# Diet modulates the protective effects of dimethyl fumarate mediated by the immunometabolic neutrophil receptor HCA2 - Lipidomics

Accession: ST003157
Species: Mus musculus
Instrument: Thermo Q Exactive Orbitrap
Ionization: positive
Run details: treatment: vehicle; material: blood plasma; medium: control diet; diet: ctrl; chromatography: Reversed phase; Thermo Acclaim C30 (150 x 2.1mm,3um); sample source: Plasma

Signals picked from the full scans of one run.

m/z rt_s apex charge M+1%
776.589 892 1.9e6 1 53
1995.952 892 1.9e6 - -
1589.112 892 1.6e6 1 54
1577.620 892 1.6e6 2 207
835.747 892 1.2e6 - -
1171.785 892 8.9e5 - -
1271.488 892 8.9e5 2 130
872.731 892 8.2e5 - -
1590.614 892 7.2e5 - -
1467.909 892 6.4e5 - -
1378.980 892 5.5e5 - -
897.633 892 4.9e5 - -
860.651 892 4.4e5 - -
769.594 892 3.6e5 - -
904.655 896 6.9e6 1 30
971.639 896 3.2e6 1 47
732.589 896 2.9e6 1 43
1039.628 896 1.6e6 1 50
591.570 896 1.2e6 1 49
1482.215 896 1.1e6 1 99
835.599 896 1.1e6 - -
920.643 896 1.1e6 1 47
1182.276 896 6.7e5 2 205
754.570 896 5.4e5 - -
898.667 896 5.2e5 1 68
985.658 896 5.1e5 1 67
1625.289 899 1.7e6 1 52
890.662 899 1.5e6 1 57
669.542 899 1.3e6 1 49
664.586 899 8.8e5 - -
629.550 899 6.3e5 - -
1604.311 899 5.2e5 - -
780.552 899 4.6e5 1 61
850.607 899 3.8e5 3 148
766.607 899 3.4e5 - -
812.614 901 7.9e6 1 63
838.628 901 4.1e6 1 53
1622.327 901 3.9e6 1 102
994.724 901 1.4e6 1 76
616.563 901 9.9e5 - -
1600.352 901 8.8e5 1 135
1263.493 901 6.2e5 - -
1690.317 901 5.4e5 - -
1281.840 901 5.0e5 1 73
864.644 901 4.2e5 1 77
770.642 901 4.0e5 - -
888.680 901 2.7e5 1 78
1596.311 904 3.6e6 1 98
756.590 904 3.5e6 1 46
842.662 904 2.1e6 1 47
643.527 904 2.0e6 1 44
880.601 904 1.3e6 1 62
819.694 904 1.1e6 1 60
1430.183 904 1.1e6 - -
1599.269 904 8.8e5 - -
750.576 904 7.9e5 1 56
1618.265 904 6.7e5 - -
906.616 904 6.6e5 1 73
823.158 904 6.2e5 - -
778.573 904 5.9e5 - -
771.642 904 5.2e5 - -
769.657 904 4.3e5 - -
959.640 904 3.5e5 1 59
800.553 904 3.2e5 - -
835.931 904 2.9e5 3 204
836.936 904 2.5e5 - -
846.717 904 2.3e5 - -
877.638 907 6.7e6 1 55
822.633 907 5.0e6 1 49
641.586 907 4.8e6 1 43
804.587 907 3.6e6 1 45
826.569 907 1.8e6 1 48
945.626 907 1.7e6 1 54
1569.267 907 1.0e6 1 127
825.622 907 9.3e5 1 50
1013.613 907 9.1e5 1 51
1575.331 907 8.7e5 - -
1613.229 907 7.8e5 - -
894.558 907 7.7e5 - -
894.628 907 7.4e5 1 64
1591.249 907 7.4e5 - -
670.634 907 6.5e5 - -
1081.601 907 6.0e5 1 66
854.666 907 5.8e5 1 46
933.715 907 5.7e5 - -
867.610 907 5.2e5 1 74
962.544 907 5.0e5 - -
787.731 907 4.8e5 - -
1609.301 907 4.4e5 - -
1640.250 907 4.0e5 - -
1149.589 907 3.5e5 - -
1095.619 907 2.8e5 - -
1619.329 911 4.0e6 1 109
628.603 911 2.5e6 1 52
839.700 911 1.7e6 1 53
1645.344 911 1.7e6 1 92
646.613 911 1.2e6 1 42
1455.258 911 6.9e5 - -
861.684 911 6.3e5 - -
832.582 911 4.2e5 - -
